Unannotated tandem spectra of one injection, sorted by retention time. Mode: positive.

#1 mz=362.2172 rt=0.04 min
# Major
97.078, 99.118, 113.020, 345.196
# Minor
115.154, 141.024, 157.117, 232.202, 327.168, 344.354

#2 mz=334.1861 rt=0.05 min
# Major
101.124, 113.123, 167.099, 169.137, 171.158, 299.101, 316.261, 317.151
# Minor
149.017, 157.144

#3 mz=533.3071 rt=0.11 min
# Major
403.303, 413.260, 457.349, 473.322, 497.323, 498.386, 514.705, 515.334, 516.303, 524.867

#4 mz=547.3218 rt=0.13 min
# Major
417.229, 427.147, 449.183, 471.316, 473.297, 489.152, 512.435, 528.513, 529.398, 530.358

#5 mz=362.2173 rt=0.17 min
# Major
99.070, 113.085, 157.111, 344.316, 345.177
# Minor
97.045, 101.105, 115.142, 317.246, 327.146

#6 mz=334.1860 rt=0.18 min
# Major
101.117, 113.108, 115.106, 149.013, 169.194, 171.146, 204.121, 299.188, 316.318, 317.123

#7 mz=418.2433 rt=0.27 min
# Major
359.136, 361.235, 373.259, 401.240, 402.298
# Minor
319.164, 345.146, 383.301, 384.243, 400.297

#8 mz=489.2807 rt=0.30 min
# Major
429.206, 454.292, 471.313, 472.263, 480.843
# Minor
283.134, 359.273, 369.249, 445.329, 470.404

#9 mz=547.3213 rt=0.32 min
# Major
417.259, 449.206, 459.185, 471.370, 487.435, 489.313, 512.393, 528.588, 529.424, 530.406

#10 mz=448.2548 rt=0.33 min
# Major
99.091, 113.128, 115.063, 123.042, 169.073, 318.184, 371.174, 413.230, 430.403, 431.213

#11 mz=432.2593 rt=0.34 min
# Major
398.262, 415.278, 416.252
# Minor
331.293, 335.110, 373.289, 375.264, 387.262, 389.265, 397.308

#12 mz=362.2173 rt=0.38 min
# Major
97.063, 99.110, 101.109, 113.077, 123.063, 157.067, 344.272, 345.151
# Minor
115.052, 232.167

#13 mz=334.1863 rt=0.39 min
# Major
113.085, 115.145, 149.116, 157.131, 169.079, 299.338, 316.206, 317.207
# Minor
99.106, 123.150

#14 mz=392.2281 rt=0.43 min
# Major
97.104, 111.132, 113.091, 127.071, 157.116, 261.965, 332.235, 357.212, 374.233, 375.257

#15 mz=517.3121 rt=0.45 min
# Major
255.215, 327.385, 387.329, 397.219, 419.188, 457.343, 459.294, 482.372, 499.377, 500.342

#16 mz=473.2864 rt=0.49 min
# Major
341.242, 343.290, 353.223, 375.133, 385.242, 437.226, 438.371, 455.265, 456.253
# Minor
415.234

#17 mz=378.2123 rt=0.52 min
# Major
97.110, 101.032, 111.088, 113.070, 123.145, 141.134, 157.169, 248.224, 360.285, 361.214

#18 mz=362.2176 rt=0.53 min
# Major
96.984, 99.009, 113.065, 123.157, 157.156, 344.259, 345.208
# Minor
101.117, 115.058, 232.231

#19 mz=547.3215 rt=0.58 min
# Major
311.268, 417.345, 449.250, 459.362, 487.397, 489.158, 512.029, 528.776, 529.435, 530.388

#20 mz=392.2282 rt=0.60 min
# Major
99.049, 113.051, 123.085, 141.173, 157.035, 329.229, 356.337, 357.220, 374.297, 375.249

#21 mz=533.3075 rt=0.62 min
# Major
343.249, 403.326, 413.242, 445.216, 459.254, 473.372, 498.266, 515.168, 516.313, 524.892

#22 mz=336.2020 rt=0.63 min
# Major
318.246, 319.313
# Minor
115.064, 123.062, 189.210, 278.349, 285.251, 290.235, 300.198, 301.147

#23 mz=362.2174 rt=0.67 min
# Major
97.120, 99.036, 157.073, 344.421, 345.199
# Minor
111.119, 113.102, 115.128, 299.195, 327.264

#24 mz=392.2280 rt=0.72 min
# Major
97.037, 99.059, 113.081, 115.106, 123.075, 157.125, 357.264, 373.330, 374.313, 375.187

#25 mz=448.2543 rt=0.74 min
# Major
99.092, 115.025, 123.030, 169.090, 318.215, 413.228, 430.311, 431.224
# Minor
113.066, 371.282

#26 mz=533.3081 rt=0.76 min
# Major
403.289, 413.282, 473.426, 475.295, 489.255, 498.368, 515.272, 516.376, 522.205, 524.946

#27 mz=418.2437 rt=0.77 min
# Major
359.382, 401.232, 402.228
# Minor
123.132, 290.998, 299.132, 361.185, 373.341, 383.372, 384.266

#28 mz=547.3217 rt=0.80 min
# Major
417.175, 427.216, 449.017, 489.197, 511.539, 512.404, 529.211, 530.322
# Minor
285.231, 459.222

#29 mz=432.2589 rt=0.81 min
# Major
373.323, 398.344, 415.314, 416.279
# Minor
113.126, 335.156, 387.453, 389.317, 397.310, 414.670

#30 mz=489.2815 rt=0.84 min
# Major
357.227, 359.255, 391.133, 429.249, 453.403, 454.317, 470.570, 471.347, 472.340, 480.903

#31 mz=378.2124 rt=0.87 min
# Major
99.065, 101.075, 111.146, 113.050, 123.079, 141.163, 157.091, 248.150, 360.349, 361.301

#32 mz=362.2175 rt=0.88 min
# Major
99.053, 111.114, 115.058, 157.100, 327.237, 344.347, 345.184
# Minor
101.138, 123.102, 232.171

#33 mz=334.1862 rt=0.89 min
# Major
97.110, 109.056, 111.149, 113.152, 115.097, 149.104, 169.189, 171.042, 316.319, 317.209

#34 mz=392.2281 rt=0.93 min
# Major
97.114, 99.047, 113.151, 115.087, 157.082, 329.247, 357.226, 373.341, 374.269, 375.219

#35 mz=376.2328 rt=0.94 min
# Major
99.079, 157.087, 341.159, 359.172
# Minor
97.111, 113.073, 169.162, 171.102, 299.104, 357.204

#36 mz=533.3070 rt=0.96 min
# Major
403.308, 435.171, 445.286, 473.392, 475.330, 498.453, 515.346, 516.334, 521.978, 524.972

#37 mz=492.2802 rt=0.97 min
# Major
113.119, 123.153, 157.125, 362.176, 432.366, 441.388, 457.265, 473.402, 474.424, 475.313

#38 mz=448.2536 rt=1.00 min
# Major
97.040, 99.042, 113.059, 115.049, 123.054, 169.100, 318.138, 413.211, 430.337, 431.200

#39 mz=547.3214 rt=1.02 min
# Major
417.268, 487.315, 501.464, 503.402, 512.359, 529.339, 530.364
# Minor
459.215, 489.225, 528.503

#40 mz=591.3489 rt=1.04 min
# Major
403.277, 461.220, 493.186, 503.507, 531.391, 533.262, 547.468, 556.315, 573.328, 574.324

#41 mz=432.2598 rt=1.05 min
# Major
415.283
# Minor
99.120, 111.078, 113.152, 123.103, 171.071, 302.190, 355.313, 397.268, 414.432

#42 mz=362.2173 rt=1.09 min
# Major
99.013, 113.123, 157.135, 344.160, 345.162
# Minor
97.126, 101.105, 111.069, 123.022, 181.207

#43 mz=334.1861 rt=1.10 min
# Major
101.074, 109.101, 111.121, 157.140, 169.142, 171.060, 204.179, 299.262, 316.246, 317.294

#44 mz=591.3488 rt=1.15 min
# Major
461.377, 471.334, 493.170, 517.251, 531.283, 533.325, 556.348, 572.592, 573.389, 574.334

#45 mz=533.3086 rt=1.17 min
# Major
403.140, 473.231, 475.433, 515.294, 516.358, 521.922, 524.904
# Minor
255.070, 435.139, 489.378

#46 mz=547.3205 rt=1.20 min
# Major
417.259, 449.059, 487.411, 489.342, 512.343, 529.250, 530.358
# Minor
427.227, 471.272, 503.357

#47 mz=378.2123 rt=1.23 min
# Major
99.043, 101.016, 113.034, 115.108, 123.015, 141.064, 157.187, 248.145, 360.110, 361.197

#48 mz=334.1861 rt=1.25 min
# Major
99.112, 113.073, 115.149, 149.181, 157.172, 169.202, 274.218, 299.193, 316.322, 317.246

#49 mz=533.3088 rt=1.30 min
# Major
403.077, 413.054, 417.374, 445.234, 473.239, 475.331, 498.324, 515.215, 516.238, 524.805

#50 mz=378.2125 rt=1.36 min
# Major
97.022, 99.023, 113.145, 115.081, 123.160, 157.093, 248.222, 343.189, 360.321, 361.258

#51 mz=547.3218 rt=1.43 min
# Major
417.257, 459.428, 487.534, 512.343, 529.220, 530.336
# Minor
427.354, 449.247, 503.393, 511.332

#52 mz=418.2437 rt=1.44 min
# Major
359.163, 401.212, 402.204
# Minor
229.111, 321.185, 331.312, 361.165, 373.238, 375.335, 383.356

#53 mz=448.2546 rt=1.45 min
# Major
99.099, 113.116, 115.109, 123.110, 169.129, 318.211, 413.221, 430.350, 431.313
# Minor
157.137

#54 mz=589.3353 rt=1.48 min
# Major
459.334, 491.093, 501.349, 515.278, 529.416, 531.073, 553.597, 554.493, 571.394, 572.325

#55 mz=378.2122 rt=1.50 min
# Major
99.139, 101.022, 111.137, 113.111, 115.021, 123.028, 157.092, 248.134, 360.207, 361.286

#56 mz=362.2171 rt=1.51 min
# Major
99.061, 157.139, 344.294, 345.214
# Minor
97.137, 113.078, 115.153, 123.130, 141.095, 327.277

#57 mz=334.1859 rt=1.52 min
# Major
97.077, 113.124, 115.084, 123.152, 167.170, 171.188, 274.058, 299.044, 316.364, 317.171

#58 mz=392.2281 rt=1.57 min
# Major
97.136, 99.041, 113.034, 157.120, 329.276, 357.270, 374.336, 375.205
# Minor
341.159, 356.412

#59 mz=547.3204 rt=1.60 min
# Major
417.351, 427.183, 487.398, 489.324, 511.677, 512.380, 529.300, 530.328
# Minor
449.182, 459.343

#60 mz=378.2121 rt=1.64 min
# Major
97.064, 99.053, 101.134, 113.091, 123.071, 157.049, 248.227, 343.187, 360.034, 361.209

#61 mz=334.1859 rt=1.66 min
# Major
97.128, 109.103, 113.092, 115.123, 149.009, 169.220, 171.096, 299.296, 316.302, 317.257

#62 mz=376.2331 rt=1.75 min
# Major
99.022, 157.063, 341.238, 358.416, 359.215
# Minor
97.050, 113.076, 115.146, 123.086, 169.139

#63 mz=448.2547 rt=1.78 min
# Major
99.035, 115.083, 123.073, 169.101, 318.208, 371.205, 413.294, 430.334, 431.238
# Minor
113.119

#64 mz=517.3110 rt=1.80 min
# Major
255.134, 327.259, 387.275, 419.051, 443.251, 457.318, 482.392, 499.255, 500.349
# Minor
481.386

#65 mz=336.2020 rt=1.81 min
# Major
318.256, 319.173
# Minor
99.081, 138.140, 178.145, 222.057, 276.247, 278.277, 285.124, 301.258

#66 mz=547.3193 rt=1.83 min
# Major
417.413, 449.215, 459.283, 487.358, 489.412, 512.422, 528.517, 529.466, 530.378
# Minor
503.607

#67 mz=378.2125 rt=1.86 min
# Major
99.072, 101.047, 113.141, 115.148, 123.155, 141.115, 157.100, 248.169, 360.316, 361.216

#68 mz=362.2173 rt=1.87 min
# Major
97.079, 99.073, 113.080, 327.062, 344.276, 345.185
# Minor
101.108, 115.084, 123.138, 157.164

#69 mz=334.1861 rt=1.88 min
# Major
97.128, 101.128, 113.155, 115.127, 149.075, 157.043, 169.156, 171.171, 316.223, 317.256

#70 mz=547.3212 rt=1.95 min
# Major
417.335, 449.117, 473.423, 487.249, 489.314, 512.342, 529.286, 530.395
# Minor
357.256, 501.494

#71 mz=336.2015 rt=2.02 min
# Major
222.244, 318.209, 319.227
# Minor
97.134, 123.110, 204.240, 276.299, 285.055, 300.345, 301.200

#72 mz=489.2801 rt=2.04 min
# Major
359.221, 369.249, 429.128, 443.356, 454.258, 471.315, 472.290, 480.837
# Minor
401.260, 414.737

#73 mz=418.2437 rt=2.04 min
# Major
97.065, 111.080, 113.060, 123.041, 123.081, 207.061, 234.015, 243.239, 331.164

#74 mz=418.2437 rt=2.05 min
# Major
359.216, 373.412, 383.395, 401.339, 402.284
# Minor
275.003, 361.284, 375.308, 391.103, 400.474

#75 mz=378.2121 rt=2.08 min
# Major
97.121, 99.076, 101.122, 113.037, 115.099, 141.139, 157.183, 248.219, 360.164, 361.260

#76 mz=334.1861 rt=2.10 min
# Major
97.036, 101.119, 113.150, 115.104, 157.140, 168.982, 171.190, 299.248, 316.237, 317.238

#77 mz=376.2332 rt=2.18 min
# Major
99.009, 157.081, 341.150, 358.302, 359.194
# Minor
97.063, 113.041, 115.101, 169.057, 171.095

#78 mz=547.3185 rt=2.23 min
# Major
417.263, 427.319, 459.281, 487.350, 489.314, 512.392, 529.396, 530.350
# Minor
449.165, 528.588

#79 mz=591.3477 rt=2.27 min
# Major
461.201, 493.142, 515.410, 531.268, 533.368, 555.265, 556.369, 572.686, 573.394, 574.323

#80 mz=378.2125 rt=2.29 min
# Major
99.036, 111.142, 113.012, 115.063, 123.016, 141.133, 157.059, 248.180, 360.327, 361.253

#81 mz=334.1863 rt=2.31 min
# Major
97.131, 99.057, 101.003, 167.167, 169.112, 171.187, 274.129, 299.198, 316.271, 317.177

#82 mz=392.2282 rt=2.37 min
# Major
97.079, 113.069, 157.063, 337.177, 357.292, 373.297, 374.286, 375.168
# Minor
115.052, 329.267

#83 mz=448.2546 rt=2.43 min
# Major
109.109, 113.037, 115.120, 123.152, 141.059, 169.119, 318.281, 413.311, 430.451, 431.270

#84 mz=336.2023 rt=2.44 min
# Major
218.106, 318.229, 319.237
# Minor
99.115, 115.038, 164.189, 217.080, 222.170, 278.256, 300.110

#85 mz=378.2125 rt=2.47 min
# Major
99.135, 111.102, 113.086, 115.078, 123.122, 141.143, 157.148, 248.186, 360.411, 361.260

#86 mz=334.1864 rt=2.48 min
# Major
97.133, 99.105, 101.008, 113.118, 115.089, 157.079, 169.083, 171.156, 316.250, 317.210

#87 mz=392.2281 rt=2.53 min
# Major
97.015, 113.081, 123.029, 157.127, 337.062, 357.206, 373.459, 374.311, 375.194, 384.335

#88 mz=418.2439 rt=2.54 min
# Major
99.106, 383.146, 400.315, 401.202
# Minor
113.078, 123.085, 157.050, 288.144, 341.138, 358.230

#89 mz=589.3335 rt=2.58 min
# Major
399.171, 459.313, 501.403, 513.433, 515.241, 529.275, 531.476, 553.618, 571.455, 572.416

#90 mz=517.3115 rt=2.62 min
# Major
255.167, 311.234, 313.225, 387.251, 429.405, 443.252, 457.304, 459.175, 499.387, 500.302

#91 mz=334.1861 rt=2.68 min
# Major
111.143, 149.125, 157.095, 169.012, 171.188, 176.127, 274.273, 299.211, 316.175, 317.253

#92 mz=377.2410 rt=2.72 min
# Major
187.159, 245.194, 289.174, 313.190, 317.250, 319.189, 345.212, 359.287, 360.277
# Minor
315.221

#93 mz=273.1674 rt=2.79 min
# Major
191.201, 213.229, 215.178, 227.247, 229.217, 241.248, 255.169, 256.277
# Minor
211.224, 273.167

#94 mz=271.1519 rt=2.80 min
# Major
123.092, 137.093, 171.058, 197.163, 211.175, 225.104, 235.224, 239.041, 253.125
# Minor
155.078

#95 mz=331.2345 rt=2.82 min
# Major
185.133, 199.175
# Minor
187.149, 256.303, 271.039, 313.194

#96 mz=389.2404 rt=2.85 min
# Major
199.159, 288.239
# Minor
185.193, 243.191, 314.257, 357.263, 371.322

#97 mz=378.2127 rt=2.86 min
# Major
97.070, 99.027, 113.125, 115.052, 123.112, 157.091, 345.207, 359.417, 360.412, 361.330

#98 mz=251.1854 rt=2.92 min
# Major
58.939, 117.110, 175.107, 193.133, 233.116
# Minor
123.088, 135.150, 191.205, 209.188, 215.188

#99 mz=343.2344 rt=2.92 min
# Major
116.071, 199.145, 201.160, 343.235
# Minor
130.087, 159.113, 197.130

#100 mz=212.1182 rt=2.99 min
# Major
154.010, 155.157, 170.041, 192.991, 194.175
# Minor
57.972, 110.004, 124.108, 169.013, 195.156

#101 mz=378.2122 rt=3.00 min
# Major
97.124, 99.126, 111.137, 113.116, 115.131, 141.138, 157.110, 248.110, 360.298, 361.326

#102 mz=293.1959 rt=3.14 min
# Major
101.113, 233.189, 235.267, 257.185, 275.216
# Minor
123.147, 205.167, 217.219, 247.296, 251.239

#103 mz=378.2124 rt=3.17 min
# Major
97.106, 99.008, 113.122, 115.078, 141.137, 157.183, 231.205, 248.204, 360.155, 361.212

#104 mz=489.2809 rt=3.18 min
# Major
401.321, 470.570, 471.411, 472.276, 480.722
# Minor
359.333, 429.307, 431.456, 453.437, 454.371

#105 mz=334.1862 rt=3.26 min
# Major
97.135, 101.077, 109.140, 113.094, 115.097, 149.160, 156.986, 171.080, 316.200, 317.274

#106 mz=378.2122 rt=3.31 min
# Major
97.108, 99.116, 111.076, 113.136, 115.109, 141.147, 157.117, 248.274, 360.236, 361.314

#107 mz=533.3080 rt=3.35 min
# Major
403.325, 473.460, 475.355, 497.494, 498.370, 514.591, 515.391, 516.364, 524.968
# Minor
457.244

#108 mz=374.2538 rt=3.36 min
# Major
113.060, 146.118, 374.254

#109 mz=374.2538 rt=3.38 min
# Major
86.084, 113.026, 146.089, 357.188
# Minor
169.100, 297.050, 339.163, 356.356

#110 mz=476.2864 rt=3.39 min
# Major
113.033, 441.314, 458.487, 459.280
# Minor
111.121, 123.077, 157.018, 346.262, 399.201, 457.438

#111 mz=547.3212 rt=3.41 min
# Major
417.214, 427.286, 473.285, 487.399, 489.410, 511.454, 512.321, 528.611, 529.343, 530.353

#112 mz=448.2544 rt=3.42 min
# Major
97.024, 99.068, 113.127, 115.055, 156.985, 169.023, 318.171, 413.093, 430.307, 431.261

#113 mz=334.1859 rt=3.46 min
# Major
97.028, 99.095, 101.047, 113.077, 157.134, 169.125, 171.201, 299.152, 316.197, 317.241

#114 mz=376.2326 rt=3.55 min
# Major
157.104, 341.215, 358.344, 359.228
# Minor
97.077, 109.112, 113.054, 123.166, 169.140, 299.188

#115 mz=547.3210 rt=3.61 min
# Major
417.277, 449.230, 459.346, 487.258, 489.421, 512.365, 528.474, 529.387, 530.436
# Minor
501.380

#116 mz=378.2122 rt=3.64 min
# Major
97.026, 99.062, 101.064, 113.012, 115.080, 123.098, 141.087, 157.121, 360.259, 361.254

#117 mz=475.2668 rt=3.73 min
# Major
441.205, 458.326, 459.259
# Minor
113.110, 123.104, 157.146, 346.292, 399.187, 425.310, 457.334

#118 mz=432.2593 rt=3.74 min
# Major
320.977, 335.239, 377.119, 387.297, 398.290, 415.294, 416.252
# Minor
373.344, 375.291, 397.243

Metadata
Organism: Homo sapiens
Instrument: LTQ Orbitrap Velos
Run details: time: 72 h; material: hepatocarcinoma cell line cells; treatment: Ebola virus infection; extract: chloroform/methanol lipid phase (MPLEx); method: lipidomics LC-MS/MS positive mode, LTQ Orbitrap Velos
Data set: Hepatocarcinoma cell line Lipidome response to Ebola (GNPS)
